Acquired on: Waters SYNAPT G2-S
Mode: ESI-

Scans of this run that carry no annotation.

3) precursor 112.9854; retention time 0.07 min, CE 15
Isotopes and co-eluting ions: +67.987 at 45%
99.927 = 100; 101.530 = 84

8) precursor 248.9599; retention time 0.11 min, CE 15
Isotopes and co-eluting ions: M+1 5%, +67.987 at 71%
112.986 = 100; 149.044 = 30;
180.913 = 42; 181.992 = 30;
245.800 = 30

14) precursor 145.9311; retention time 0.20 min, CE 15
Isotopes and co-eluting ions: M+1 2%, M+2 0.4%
145.892 = 100

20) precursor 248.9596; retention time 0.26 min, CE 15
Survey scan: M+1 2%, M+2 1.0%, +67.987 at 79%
135.913 = 43; 136.926 = 100;
137.143 = 46; 137.994 = 41

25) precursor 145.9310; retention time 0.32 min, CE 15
145.063 = 100

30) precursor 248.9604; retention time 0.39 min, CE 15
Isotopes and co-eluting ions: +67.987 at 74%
99.926 = 100

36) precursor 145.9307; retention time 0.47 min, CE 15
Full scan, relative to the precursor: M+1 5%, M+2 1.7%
98.939 = 100; 118.966 = 69;
143.890 = 62

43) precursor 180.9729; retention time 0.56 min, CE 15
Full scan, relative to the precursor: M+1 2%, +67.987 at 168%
144.949 = 100

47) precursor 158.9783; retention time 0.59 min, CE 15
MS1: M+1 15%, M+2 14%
70.999 = 71; 71.997 = 48;
115.990 = 100; 130.987 = 32;
141.083 = 34; 145.886 = 34

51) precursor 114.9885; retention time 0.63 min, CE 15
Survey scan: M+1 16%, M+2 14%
50.972 = 33; 57.053 = 65;
60.055 = 38; 65.037 = 29;
66.075 = 38; 71.067 = 58;
72.975 = 100; 73.949 = 32;
77.049 = 31; 78.953 = 33;
79.919 = 94; 93.065 = 69;
98.004 = 38; 108.940 = 62

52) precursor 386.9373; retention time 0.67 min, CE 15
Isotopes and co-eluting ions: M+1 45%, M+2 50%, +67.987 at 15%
78.958 = 56; 92.927 = 15;
94.923 = 35; 96.971 = 30;
113.023 = 18; 124.006 = 22;
136.916 = 49; 154.912 = 15;
154.918 = 16; 170.885 = 25;
176.901 = 86; 176.909 = 31;
177.154 = 27; 186.926 = 16;
188.957 = 23; 197.991 = 17;
227.175 = 15; 228.841 = 17;
232.914 = 15; 234.870 = 19;
238.877 = 24; 242.879 = 39;
260.865 = 16; 260.883 = 96;
260.893 = 21; 270.834 = 18;
276.839 = 16; 276.855 = 100;
276.868 = 16; 278.843 = 26;
280.835 = 26; 294.821 = 18;
302.842 = 18; 340.836 = 36;
350.846 = 15; 352.785 = 15

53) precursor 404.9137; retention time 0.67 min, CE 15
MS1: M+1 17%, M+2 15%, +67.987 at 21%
72.993 = 15; 78.959 = 100;
92.927 = 60; 94.926 = 23;
96.971 = 19; 102.963 = 12;
128.894 = 23; 134.916 = 14;
151.000 = 14; 154.915 = 14;
155.915 = 11; 156.911 = 12;
176.044 = 17; 176.904 = 23;
178.893 = 12; 180.898 = 12;
193.024 = 15; 198.906 = 18;
212.873 = 12; 234.867 = 66;
236.851 = 16; 236.862 = 33;
250.841 = 14; 252.832 = 18;
260.884 = 16; 272.806 = 18;
276.844 = 25; 278.844 = 22;
278.860 = 56; 294.826 = 15;
296.817 = 12; 302.838 = 12;
312.794 = 19; 316.811 = 30;
322.833 = 14; 322.849 = 24

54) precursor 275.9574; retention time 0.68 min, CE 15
78.960 = 100; 93.911 = 24;
96.921 = 17; 96.969 = 51;
102.957 = 49; 104.960 = 36;
113.024 = 30; 116.962 = 29;
134.916 = 18; 145.099 = 16;
154.899 = 24; 154.906 = 44;
166.944 = 29; 170.893 = 53;
189.971 = 22; 213.000 = 23

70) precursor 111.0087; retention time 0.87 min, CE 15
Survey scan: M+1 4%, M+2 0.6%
51.921 = 70; 111.007 = 100

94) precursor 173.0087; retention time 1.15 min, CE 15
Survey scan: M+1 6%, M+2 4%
118.968 = 100; 122.278 = 52;
154.949 = 64; 169.241 = 41;
173.006 = 55

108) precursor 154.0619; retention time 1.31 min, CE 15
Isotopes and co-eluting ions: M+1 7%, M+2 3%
85.030 = 100

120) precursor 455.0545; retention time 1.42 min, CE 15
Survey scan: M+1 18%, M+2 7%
106.042 = 8; 136.076 = 29;
137.081 = 6; 181.036 = 6;
216.034 = 100; 217.036 = 7

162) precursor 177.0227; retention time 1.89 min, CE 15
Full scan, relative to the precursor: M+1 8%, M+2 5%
55.907 = 40; 79.018 = 24;
79.956 = 34; 94.032 = 16;
103.038 = 41; 105.023 = 21;
105.047 = 25; 107.038 = 21;
108.022 = 41; 121.029 = 19;
135.032 = 28; 137.023 = 16;
150.054 = 74; 160.040 = 21;
164.036 = 100

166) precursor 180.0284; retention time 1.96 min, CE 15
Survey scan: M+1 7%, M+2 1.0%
137.022 = 100; 138.027 = 9;
180.029 = 13

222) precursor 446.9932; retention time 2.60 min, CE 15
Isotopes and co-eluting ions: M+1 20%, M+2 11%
80.967 = 28; 85.030 = 55;
113.024 = 30; 116.048 = 38;
118.148 = 28; 122.059 = 42;
137.021 = 37; 148.052 = 28;
164.047 = 31; 166.029 = 32;
181.135 = 29; 183.135 = 41;
188.083 = 36; 193.086 = 71;
203.034 = 39; 212.000 = 100;
215.943 = 29; 230.104 = 44;
243.029 = 28; 244.144 = 35;
245.030 = 35; 271.154 = 33;
273.111 = 46; 277.072 = 34;
289.944 = 30; 311.162 = 33;
331.936 = 30; 343.280 = 55;
369.116 = 32; 372.096 = 30;
379.011 = 53; 379.173 = 61;
380.189 = 44; 391.061 = 48;
405.062 = 41; 429.214 = 32

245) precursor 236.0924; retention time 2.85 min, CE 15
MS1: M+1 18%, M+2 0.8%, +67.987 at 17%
59.957 = 76; 107.048 = 95;
208.829 = 76; 231.002 = 81;
231.290 = 100

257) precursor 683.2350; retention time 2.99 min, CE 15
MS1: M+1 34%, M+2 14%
107.048 = 11; 154.997 = 11;
162.026 = 9; 167.020 = 6;
187.007 = 100; 187.015 = 15;
187.224 = 7; 188.013 = 15;
188.990 = 8; 203.003 = 10;
218.999 = 8; 237.121 = 6;
239.087 = 7; 263.052 = 10;
274.850 = 7; 313.073 = 10;
315.968 = 7; 321.214 = 7;
331.082 = 9; 341.192 = 10;
397.002 = 29; 412.095 = 7;
413.948 = 9; 421.087 = 6;
422.189 = 7; 424.101 = 9;
444.091 = 6; 464.003 = 12;
467.151 = 7; 494.054 = 9;
498.007 = 7; 509.081 = 19;
514.016 = 10; 551.126 = 10;
571.070 = 12; 579.046 = 9

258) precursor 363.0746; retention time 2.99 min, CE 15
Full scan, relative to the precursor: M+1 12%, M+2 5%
83.016 = 78; 115.948 = 43;
118.943 = 34; 123.045 = 51;
126.090 = 43; 134.038 = 46;
138.033 = 55; 161.070 = 63;
167.037 = 34; 183.101 = 75;
187.039 = 42; 189.056 = 34;
209.081 = 100; 214.091 = 33;
217.084 = 33; 221.077 = 58;
223.975 = 36; 227.129 = 39;
227.861 = 51; 229.015 = 49;
229.146 = 34; 230.084 = 34;
230.143 = 33; 240.101 = 60;
241.049 = 64; 241.105 = 43;
245.863 = 40; 257.129 = 60;
260.981 = 40; 267.137 = 93;
268.096 = 33; 273.180 = 46;
277.126 = 40; 277.145 = 46;
309.151 = 40; 363.075 = 64

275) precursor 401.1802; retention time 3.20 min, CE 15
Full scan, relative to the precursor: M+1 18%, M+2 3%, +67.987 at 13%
72.993 = 25; 113.078 = 34;
114.026 = 27; 116.928 = 22;
121.028 = 25; 125.025 = 29;
129.091 = 58; 136.048 = 22;
139.022 = 26; 149.061 = 27;
160.040 = 39; 162.057 = 29;
163.057 = 36; 180.045 = 31;
196.052 = 34; 205.091 = 34;
207.101 = 31; 215.882 = 36;
225.067 = 28; 226.116 = 23;
228.002 = 38; 239.093 = 33;
256.113 = 39; 274.042 = 31;
283.105 = 23; 283.153 = 24;
297.076 = 25; 311.059 = 28;
315.120 = 26; 316.114 = 29;
323.113 = 33; 324.167 = 25;
333.139 = 61; 337.137 = 24;
342.198 = 25; 401.176 = 100

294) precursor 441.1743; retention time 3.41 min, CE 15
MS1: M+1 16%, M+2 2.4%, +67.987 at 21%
96.958 = 76; 116.051 = 70;
116.929 = 45; 143.071 = 44;
147.047 = 32; 151.040 = 35;
151.059 = 56; 155.949 = 61;
170.100 = 48; 172.098 = 32;
173.049 = 39; 180.040 = 61;
193.031 = 83; 204.069 = 53;
210.086 = 44; 221.116 = 38;
227.887 = 42; 263.129 = 100;
277.077 = 73; 285.882 = 52;
290.052 = 33; 303.126 = 36;
305.103 = 92; 307.083 = 45;
311.030 = 36; 312.033 = 50;
345.173 = 48; 353.110 = 39;
364.205 = 41; 365.211 = 36;
374.118 = 83; 381.185 = 50;
384.097 = 41; 397.152 = 36;
400.182 = 39; 415.210 = 44

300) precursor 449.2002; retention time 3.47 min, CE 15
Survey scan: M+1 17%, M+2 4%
69.881 = 19; 84.021 = 8;
113.023 = 22; 114.948 = 8;
127.040 = 11; 135.045 = 30;
141.972 = 11; 150.072 = 10;
163.126 = 13; 165.093 = 11;
189.087 = 9; 192.981 = 16;
193.039 = 8; 205.993 = 9;
206.975 = 9; 209.022 = 19;
211.073 = 9; 218.129 = 9;
232.148 = 11; 233.151 = 10;
233.160 = 13; 272.091 = 16;
273.170 = 24; 274.106 = 15;
274.115 = 10; 274.171 = 9;
275.090 = 40; 277.094 = 8;
277.120 = 10; 277.144 = 26;
280.925 = 10; 315.173 = 12;
335.075 = 12; 383.133 = 15;
407.095 = 11; 449.204 = 100

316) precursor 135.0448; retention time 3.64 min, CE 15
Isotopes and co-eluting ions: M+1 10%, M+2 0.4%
77.890 = 100

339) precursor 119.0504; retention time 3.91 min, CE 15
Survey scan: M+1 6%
101.925 = 95; 119.049 = 100

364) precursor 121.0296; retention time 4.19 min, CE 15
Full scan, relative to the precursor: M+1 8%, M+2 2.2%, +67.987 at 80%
84.112 = 100

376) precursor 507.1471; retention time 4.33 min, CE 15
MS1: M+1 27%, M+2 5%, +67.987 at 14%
85.029 = 48; 180.042 = 19;
189.939 = 18; 195.114 = 100;
201.044 = 26; 215.020 = 44;
215.073 = 15; 231.069 = 24;
237.122 = 41; 238.131 = 17;
249.115 = 17; 257.083 = 16;
265.144 = 21; 267.860 = 27;
284.129 = 17; 299.091 = 16;
303.110 = 31; 305.117 = 30;
315.087 = 15; 316.091 = 24;
316.810 = 23; 317.096 = 37;
324.860 = 48; 325.069 = 23;
328.794 = 19; 329.873 = 19;
330.877 = 21; 331.112 = 25;
331.176 = 18; 335.018 = 27;
391.130 = 29; 393.007 = 23;
393.054 = 21; 442.168 = 33;
443.171 = 16; 484.533 = 17

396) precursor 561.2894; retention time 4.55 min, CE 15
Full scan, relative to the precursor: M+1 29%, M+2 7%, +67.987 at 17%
54.934 = 5; 98.970 = 5;
145.062 = 32; 175.024 = 5;
194.049 = 7; 195.055 = 5;
207.151 = 6; 219.064 = 18;
221.079 = 8; 225.160 = 5;
251.138 = 7; 251.145 = 6;
268.074 = 5; 269.151 = 100;
269.174 = 5; 270.153 = 21;
270.170 = 8; 271.158 = 14;
310.100 = 7; 310.130 = 5;
318.018 = 8; 319.722 = 11;
345.158 = 25; 345.921 = 10;
350.142 = 12; 367.140 = 7;
398.062 = 10; 401.072 = 18;
403.096 = 5; 406.095 = 7;
444.262 = 10; 450.291 = 5;
493.879 = 5; 494.047 = 18;
511.100 = 5; 561.285 = 15

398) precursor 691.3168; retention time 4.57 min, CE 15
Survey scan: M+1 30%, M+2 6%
345.155 = 100; 346.158 = 15

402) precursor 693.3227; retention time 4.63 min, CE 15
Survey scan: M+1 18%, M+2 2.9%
100.024 = 67; 137.095 = 54;
175.077 = 44; 200.875 = 46;
221.080 = 51; 229.050 = 70;
237.995 = 49; 246.946 = 51;
247.133 = 53; 249.114 = 49;
287.109 = 51; 291.171 = 37;
323.926 = 46; 327.075 = 68;
328.187 = 61; 347.994 = 49;
348.140 = 39; 372.108 = 47;
382.110 = 51; 383.167 = 37;
405.113 = 51; 407.107 = 56;
422.142 = 53; 425.142 = 49;
427.156 = 100; 429.114 = 37;
444.873 = 40; 447.151 = 49;
450.121 = 67; 451.089 = 61;
516.275 = 77; 517.286 = 42;
530.585 = 49; 578.693 = 37;
624.270 = 39; 647.206 = 56

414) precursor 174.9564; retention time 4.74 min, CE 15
86.976 = 100; 102.970 = 18;
118.967 = 35; 119.130 = 30

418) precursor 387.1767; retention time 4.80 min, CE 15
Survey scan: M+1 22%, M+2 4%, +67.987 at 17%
79.959 = 6; 96.962 = 5;
137.024 = 11; 152.012 = 5;
163.038 = 4; 165.022 = 5;
166.027 = 17; 167.036 = 21;
180.043 = 30; 181.049 = 6;
182.056 = 4; 191.067 = 4;
217.087 = 6; 218.094 = 17;
219.066 = 5; 220.069 = 5;
233.084 = 5; 235.092 = 15;
235.097 = 35; 236.096 = 4;
236.103 = 9; 245.116 = 6;
248.108 = 8; 250.123 = 21;
264.096 = 6; 273.183 = 7;
275.200 = 8; 292.093 = 11;
292.098 = 7; 294.109 = 8;
307.119 = 12; 319.190 = 100;
320.193 = 39; 345.155 = 11;
387.177 = 14

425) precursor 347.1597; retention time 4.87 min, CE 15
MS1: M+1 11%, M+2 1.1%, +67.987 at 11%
57.034 = 29; 58.008 = 18;
68.997 = 10; 75.010 = 9;
85.028 = 73; 86.007 = 14;
86.033 = 38; 87.007 = 10;
97.015 = 13; 110.021 = 16;
113.023 = 76; 114.027 = 9;
114.063 = 13; 116.010 = 8;
116.049 = 13; 130.023 = 15;
153.055 = 21; 164.051 = 10;
169.125 = 16; 176.027 = 15;
177.094 = 9; 177.133 = 10;
185.118 = 14; 185.963 = 14;
194.058 = 27; 202.100 = 14;
226.085 = 25; 229.015 = 18;
237.066 = 10; 267.116 = 16;
283.050 = 10; 283.232 = 9;
287.136 = 16; 300.835 = 10;
335.869 = 20; 347.163 = 100

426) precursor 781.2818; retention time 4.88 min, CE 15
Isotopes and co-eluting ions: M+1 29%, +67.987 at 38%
75.009 = 5; 145.029 = 5;
257.875 = 8; 271.990 = 4;
274.963 = 4; 281.029 = 4;
306.317 = 6; 325.019 = 8;
336.146 = 6; 345.152 = 38;
345.159 = 18; 346.153 = 24;
346.159 = 9; 351.074 = 8;
352.079 = 16; 361.860 = 6;
379.699 = 6; 390.817 = 7;
411.074 = 6; 413.066 = 5;
439.012 = 8; 471.117 = 6;
490.995 = 5; 537.689 = 7;
579.064 = 4; 579.945 = 8;
584.037 = 7; 664.899 = 9;
666.962 = 5; 673.811 = 5;
713.295 = 100; 714.296 = 50;
714.313 = 17; 714.689 = 7;
735.178 = 6; 781.274 = 17

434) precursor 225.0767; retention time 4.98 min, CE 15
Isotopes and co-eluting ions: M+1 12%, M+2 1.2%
90.887 = 41; 128.107 = 62;
137.097 = 48; 139.998 = 30;
148.044 = 25; 161.187 = 46;
163.073 = 60; 165.972 = 25;
183.091 = 67; 194.802 = 54;
207.071 = 43; 207.102 = 100;
223.201 = 41; 225.080 = 51

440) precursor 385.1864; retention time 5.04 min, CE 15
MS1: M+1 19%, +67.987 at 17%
85.031 = 10; 97.066 = 6;
105.883 = 6; 108.003 = 18;
113.122 = 8; 121.067 = 8;
129.147 = 9; 146.061 = 9;
159.030 = 15; 167.037 = 7;
169.124 = 8; 177.020 = 7;
180.975 = 6; 189.058 = 26;
193.036 = 6; 209.151 = 6;
209.872 = 6; 211.134 = 15;
218.060 = 6; 221.113 = 7;
225.868 = 13; 235.098 = 9;
236.185 = 12; 243.885 = 10;
248.910 = 7; 267.702 = 7;
278.079 = 6; 280.164 = 8;
311.174 = 7; 321.123 = 7;
342.825 = 6; 352.358 = 10;
365.040 = 18; 367.190 = 8;
379.656 = 8; 385.188 = 100

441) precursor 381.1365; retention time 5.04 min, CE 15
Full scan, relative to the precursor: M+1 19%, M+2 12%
79.958 = 3; 93.035 = 2;
96.961 = 12; 109.066 = 2;
112.985 = 3; 113.022 = 3;
151.111 = 2; 153.880 = 3;
167.874 = 3; 178.896 = 3;
180.101 = 2; 185.098 = 3;
185.103 = 3; 200.069 = 6;
200.883 = 2; 203.146 = 2;
205.047 = 2; 205.086 = 2;
206.090 = 2; 209.154 = 9;
219.090 = 4; 247.090 = 5;
247.816 = 2; 259.042 = 3;
282.116 = 2; 284.800 = 2;
290.957 = 2; 295.987 = 2;
301.105 = 6; 303.059 = 2;
323.828 = 2; 337.068 = 5;
381.137 = 100
